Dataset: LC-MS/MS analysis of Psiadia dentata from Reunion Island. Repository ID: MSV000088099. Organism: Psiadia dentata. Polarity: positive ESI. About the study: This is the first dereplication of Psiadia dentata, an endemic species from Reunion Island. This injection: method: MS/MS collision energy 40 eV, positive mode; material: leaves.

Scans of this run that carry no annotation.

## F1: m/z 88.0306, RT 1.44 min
53.940 3
54.938 3
55.935 100
56.965 16
57.935 6
72.937 8

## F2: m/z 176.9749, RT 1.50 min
55.935 10
56.965 51
65.039 5
71.952 8
74.931 7
76.928 4
77.038 5
84.960 10
91.054 100
92.056 8
92.901 16
92.986 6
97.007 38
102.970 4
103.055 8
105.071 4
108.957 13
109.977 8
110.910 5
110.995 6
115.054 59
116.058 5
117.070 6
119.049 4
125.960 5
125.984 7
126.969 13
128.921 6
128.961 5
138.033 3
138.992 15
146.932 29
146.973 4
148.931 4
152.023 10
174.984 17

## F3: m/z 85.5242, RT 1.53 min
46.029 3
53.939 4
55.934 36
56.050 4
56.915 3
56.965 100
57.934 5
58.964 5
60.958 2
62.989 3
63.024 3
63.997 3
65.925 3
71.952 32
72.936 2
74.975 6
78.975 4
79.972 4
81.937 3

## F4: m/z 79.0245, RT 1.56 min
44.980 37
45.981 5
46.995 100
47.966 24
48.991 7
55.934 51
56.931 7
56.965 94
57.936 9
60.957 7
62.991 12
63.947 6
63.997 20
64.984 8
67.509 10
74.975 18
79.022 6

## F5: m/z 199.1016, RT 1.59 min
53.039 10
53.939 7
55.054 5
55.934 100
56.965 23
65.038 5
67.055 10
71.929 10
72.937 17
74.931 7
79.054 19
81.070 12
89.940 10
90.948 13
91.054 32
92.058 4
97.008 61
105.070 5
106.992 5
107.951 4
107.973 5
108.958 77
123.945 14
124.973 6
125.001 14
125.961 48
126.968 39
128.951 4
131.974 18
138.992 5
146.961 18
149.984 8
153.956 7
174.984 28
176.981 8
194.991 9

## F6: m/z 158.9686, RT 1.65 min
55.935 18
56.965 8
70.066 4
71.930 3
72.937 5
74.931 6
76.928 3
78.997 3
90.948 5
97.008 100
108.959 35
123.946 2
125.003 2
125.961 10
126.969 14

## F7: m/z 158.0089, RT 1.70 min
45.034 2
55.935 15
56.965 8
70.065 4
72.937 8
74.931 7
76.927 2
78.997 5
90.948 7
91.055 2
97.008 100
106.963 2
108.958 34
123.945 2
125.002 3
125.961 12
126.969 16

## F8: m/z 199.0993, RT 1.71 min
53.039 13
53.939 5
55.054 8
55.935 89
56.965 25
65.039 5
67.055 7
71.929 10
72.937 26
74.931 8
77.038 4
79.055 17
81.070 14
89.940 12
90.948 22
91.054 52
97.008 60
105.070 8
106.964 6
106.993 4
107.951 5
108.958 100
123.946 13
125.003 11
125.961 61
126.968 63
128.951 8
131.975 15
146.961 18
149.984 4
153.955 11
156.974 6
164.948 7
174.985 28
176.981 11
194.991 11

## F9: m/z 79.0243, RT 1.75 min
44.980 39
45.987 5
46.995 100
47.967 12
48.991 14
55.935 44
56.965 99
61.012 6
62.989 24
63.998 16
64.987 7
74.975 6
76.516 7

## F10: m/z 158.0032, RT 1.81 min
45.034 2
55.935 14
56.050 2
56.965 7
70.065 3
71.929 2
72.937 7
74.931 8
78.997 4
90.947 7
97.007 100
106.962 2
108.958 34
120.023 3
125.003 3
125.961 11
126.969 16

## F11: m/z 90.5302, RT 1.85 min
53.939 5
55.935 100
56.965 15
57.935 12
72.937 4
74.976 2
77.009 2
81.937 4

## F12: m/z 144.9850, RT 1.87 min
45.033 2
55.935 6
56.050 31
56.965 40
58.065 9
62.929 100
64.927 51
70.065 25
71.952 10
74.976 2
80.940 2
84.068 8
84.961 8
88.075 4
90.948 2
91.055 4
92.987 3
97.008 59
98.950 35
99.003 13
99.092 26
100.949 19
107.972 4
108.958 9
110.997 6
115.054 2
117.014 3
120.982 3
121.966 9
123.964 3
125.984 14
126.969 3
138.991 12

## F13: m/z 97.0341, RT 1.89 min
45.034 5
50.016 6
51.024 10
53.939 8
55.935 95
56.965 100
57.935 11
58.995 6
62.990 23
63.942 6
65.926 10
66.041 6
71.950 5
72.937 11
74.974 9
77.010 11
77.989 15
79.006 12
86.992 7
90.948 63
92.985 5
95.019 51

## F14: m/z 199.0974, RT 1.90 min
53.039 12
55.055 6
55.935 98
56.965 37
65.038 10
67.054 12
71.930 7
72.938 23
74.931 9
79.054 22
81.070 15
89.940 10
90.948 21
91.054 60
95.049 7
97.007 66
105.069 9
106.962 7
106.991 7
107.950 6
108.958 100
123.946 18
125.003 23
125.961 68
126.969 58
128.951 12
131.974 18
138.990 6
141.957 6
146.961 16
149.985 9
153.956 12
156.974 7
174.985 36
176.980 9
194.990 12

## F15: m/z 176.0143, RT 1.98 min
55.934 20
56.965 100
58.067 9
60.044 6
65.039 9
71.952 18
74.932 30
76.928 6
84.960 10
90.948 7
91.054 97
92.900 37
92.986 9
97.008 88
103.054 9
104.907 12
108.959 32
109.978 11
110.996 13
115.054 44
116.060 7
119.895 13
125.962 11
125.985 7
126.968 24
128.921 10
128.963 7
131.974 9
138.991 30
144.935 15
145.936 6
146.932 52
148.932 8
149.024 7
150.973 7
152.023 13

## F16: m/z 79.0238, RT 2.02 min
44.980 27
45.988 5
46.975 8
46.995 66
47.994 6
50.016 5
53.940 7
55.935 37
56.965 100
59.930 4
59.978 5
62.991 22
63.997 35
67.466 8
67.512 9
72.937 20
77.008 6

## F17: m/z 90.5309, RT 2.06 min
53.939 4
55.935 100
56.935 3
56.965 29
57.935 10
59.931 2
62.990 3
72.937 6
77.009 3
81.938 3

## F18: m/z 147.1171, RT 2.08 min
45.034 4
53.040 2
55.934 3
56.050 40
56.965 20
58.066 8
62.929 100
64.927 43
65.038 4
70.065 31
71.953 4
80.940 2
83.060 2
84.069 8
84.959 2
88.076 6
90.948 3
91.054 5
97.008 65
98.950 31
99.003 22
99.092 28
100.949 18
108.959 7
110.997 3
116.966 3
117.015 5
120.022 3
121.966 9
123.966 4
125.961 3
125.983 4
126.970 4
138.991 2

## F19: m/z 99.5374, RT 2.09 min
53.939 5
55.935 88
56.050 3
56.965 100
57.935 11
58.064 5
59.931 8
62.990 42
63.998 4
64.979 3
68.979 3
69.997 4
72.937 4
74.976 11
77.988 7
79.017 5
86.002 3
86.994 28
87.992 3
88.024 7
90.002 4
90.948 8
91.949 3
92.986 7
93.956 7
95.008 6
96.000 3
97.007 46
97.028 6

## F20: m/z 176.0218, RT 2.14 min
53.038 6
55.934 9
56.965 69
65.038 7
71.952 9
74.930 12
74.976 7
76.928 6
79.053 5
84.959 11
90.949 8
91.054 100
92.900 32
97.007 66
104.907 7
107.973 6
108.958 14
109.977 11
110.911 10
110.998 11
115.055 36
119.893 6
120.982 5
125.003 7
125.962 9
125.983 8
126.970 14
131.974 8
138.035 6
138.991 16
141.970 5
144.935 8
146.932 34
146.973 6
152.023 10
153.007 6

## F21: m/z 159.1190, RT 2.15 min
55.935 14
56.965 7
70.065 5
71.930 3
72.937 6
74.931 7
76.928 3
78.997 5
88.076 3
90.948 6
97.008 100
108.958 33
120.023 3
125.003 3
125.961 11
126.969 13

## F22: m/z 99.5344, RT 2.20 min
54.035 3
55.935 38
56.965 100
57.935 13
58.067 3
58.953 4
59.931 3
62.990 30
63.994 3
64.993 3
71.931 3
71.952 3
72.937 13
74.975 13
77.988 10
86.022 3
86.993 18
88.022 6
89.952 3
90.949 5
95.009 4
95.020 6
96.011 4
97.007 48

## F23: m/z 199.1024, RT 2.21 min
53.039 18
55.055 7
55.934 100
56.965 27
65.039 9
67.054 10
71.929 8
72.937 26
74.931 12
77.039 6
78.997 6
79.054 24
81.071 20
89.940 9
90.947 17
91.054 59
95.049 7
97.008 66
105.070 8
106.962 7
107.950 9
108.959 95
113.963 8
123.946 16
125.003 13
125.961 60
126.969 62
128.951 7
131.975 13
141.956 6
146.962 21
149.985 7
153.955 6
174.985 44
176.981 13
194.992 8

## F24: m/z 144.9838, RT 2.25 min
45.034 5
55.055 2
56.050 29
56.965 39
58.065 8
62.929 100
64.927 38
70.065 30
71.952 10
72.081 2
74.975 3
83.060 6
84.067 3
84.960 4
86.058 3
88.076 5
91.053 3
92.986 3
97.008 47
98.950 31
99.003 19
99.092 28
100.948 15
107.974 4
108.959 6
109.960 2
110.998 2
115.054 2
117.014 7
120.982 5
121.966 12
122.018 2
123.965 3
125.983 10
126.970 3
138.991 12

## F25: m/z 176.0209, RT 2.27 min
53.040 7
55.054 9
55.935 15
56.965 92
65.039 13
74.931 21
76.928 13
79.054 7
84.960 13
90.903 7
91.054 100
92.058 8
92.900 38
92.985 7
97.008 67
102.970 11
103.055 8
106.964 7
108.958 36
109.977 13
110.997 16
113.962 8
115.054 60
117.070 10
120.981 12
125.002 8
125.963 8
126.970 15
128.922 9
128.964 14
136.954 7
138.992 39
146.932 45
146.974 12
150.974 10
152.022 8

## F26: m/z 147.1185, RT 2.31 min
45.034 5
53.039 2
55.935 2
56.050 30
56.965 22
58.065 6
62.929 100
64.927 39
70.065 32
71.068 2
71.951 2
74.975 2
78.998 3
83.060 4
84.068 4
84.961 2
88.076 4
91.054 5
92.986 2
97.008 70
98.950 40
99.004 15
99.092 40
100.095 2
100.948 15
108.958 4
110.997 3
115.055 3
117.015 4
120.025 2
121.966 8
123.965 4
125.982 2
126.969 4
138.992 5

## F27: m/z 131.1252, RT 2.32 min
45.034 7
55.935 11
56.050 5
56.965 10
58.066 3
60.958 3
62.929 8
70.065 6
78.997 3
85.076 3
90.903 3
97.008 100
98.950 4
99.003 6
108.958 3
117.013 3
120.023 2
125.962 4
125.983 3

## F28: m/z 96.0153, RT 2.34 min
45.986 8
49.988 6
50.016 8
51.023 59
52.027 9
53.004 6
54.937 8
55.935 100
56.965 95
58.998 29
63.930 16
64.000 7
64.997 10
67.048 6
67.053 7
71.952 8
72.937 12
74.976 14
77.008 39
79.006 8
80.033 10
82.015 11
84.011 7
88.978 16
90.947 6
92.988 12

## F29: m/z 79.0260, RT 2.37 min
44.979 25
46.974 6
46.996 100
48.990 4
55.935 13
56.025 5
56.965 39
62.019 10
62.930 4
62.990 40
63.998 17
64.013 4
65.006 7

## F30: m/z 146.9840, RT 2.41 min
45.034 7
53.038 3
55.054 2
55.934 3
56.050 47
56.965 31
58.066 13
60.958 3
62.929 100
64.928 54
65.039 4
70.065 38
71.951 3
74.976 2
78.997 3
83.060 6
84.069 6
84.961 3
88.076 9
91.054 6
92.985 3
97.007 80
98.950 33
99.003 14
99.092 45
100.095 4
100.948 24
108.958 8
110.995 4
117.058 3
120.024 3
121.967 9
123.964 6
125.985 4
126.969 5
138.992 3

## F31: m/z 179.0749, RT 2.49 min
53.039 10
55.055 7
55.935 6
56.965 77
62.930 5
65.039 7
71.953 6
76.928 7
79.055 8
84.959 8
89.039 9
91.054 100
92.058 5
92.986 5
97.008 15
103.056 5
105.045 7
105.070 7
106.964 12
108.958 10
110.997 8
115.054 71
116.059 12
116.966 8
117.071 6
119.050 5
120.953 7
121.965 5
124.973 7
125.982 5
126.969 8
136.955 5
138.991 9
140.958 5
174.985 36
176.981 11

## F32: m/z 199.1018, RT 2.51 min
53.039 8
53.939 7
55.055 8
55.935 77
56.965 34
65.038 10
67.055 10
72.937 26
79.055 22
81.070 16
84.960 7
89.940 13
90.948 20
91.054 61
92.058 6
93.070 6
97.007 77
105.070 7
107.951 8
108.958 100
123.946 16
125.003 14
125.961 53
126.969 55
128.950 7
131.974 15
132.958 6
138.962 6
138.990 9
146.962 16
148.976 6
149.985 8
153.957 6
174.985 37
176.981 13
194.990 13

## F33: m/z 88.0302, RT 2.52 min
53.939 7
55.935 100
56.934 3
56.965 20
57.935 7
72.936 5
81.938 5

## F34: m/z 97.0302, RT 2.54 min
50.016 6
51.023 6
51.939 7
52.027 10
55.935 100
56.965 78
57.935 39
58.961 7
58.998 13
60.994 7
62.989 32
63.943 9
69.028 8
74.012 6
74.973 10
79.003 9
80.106 6
81.938 7
86.993 12
87.004 6
88.979 6
90.948 24
95.019 30

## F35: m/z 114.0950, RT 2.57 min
44.979 3
53.940 3
55.018 3
55.055 6
55.935 55
56.050 3
56.965 24
57.935 7
59.930 11
60.958 3
61.929 2
62.929 3
62.991 6
63.928 4
64.927 4
65.941 2
68.051 2
70.066 7
72.937 17
74.931 10
77.940 2
79.058 2
80.931 2
90.948 17
97.008 6
106.963 5
108.958 100
109.961 3
110.956 2

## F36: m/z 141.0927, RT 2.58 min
55.054 16
55.934 18
56.942 21
56.965 100
57.936 5
58.955 5
65.038 5
67.936 3
71.952 10
74.975 6
80.945 12
84.958 5
90.947 8
92.987 4
97.008 53
106.962 4
107.972 7
108.959 69
110.996 10
112.985 10
114.982 5
115.968 6
116.967 43
117.966 4
118.942 6
120.980 4
123.947 4
124.953 4
124.976 4
125.983 11
126.969 40
127.970 6
131.952 11
136.953 10
137.961 4
138.992 18

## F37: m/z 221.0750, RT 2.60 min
55.018 10
55.054 28
55.934 13
56.965 100
67.054 21
69.070 9
74.976 10
79.055 20
81.070 18
84.960 46
91.054 32
93.070 10
97.010 9
105.070 35
107.050 13
107.972 9
108.958 21
110.995 20
117.069 14
119.085 22
120.980 18
123.947 10
125.960 11
125.984 26
126.969 21
131.972 8
132.958 11
138.991 90
152.929 12
153.007 17
165.009 9
174.984 10
188.974 9
188.988 9
190.960 9
193.014 10

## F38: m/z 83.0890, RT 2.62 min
46.975 2
48.991 7
51.938 4
53.938 2
55.935 20
56.048 4
56.937 3
56.965 100
58.998 5
62.931 3
62.991 4
63.930 3
71.952 12
77.007 6
78.010 3

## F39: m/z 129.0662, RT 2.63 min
45.034 7
55.934 10
56.050 7
56.965 20
58.065 3
62.929 4
70.065 6
71.952 3
78.997 2
85.076 4
90.904 2
97.008 100
98.950 3
99.003 3
108.959 3
125.961 5
125.984 3

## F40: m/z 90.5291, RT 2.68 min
53.939 6
55.935 100
56.965 26
57.935 6
59.930 3
62.930 2
72.937 7
74.976 6
81.936 2
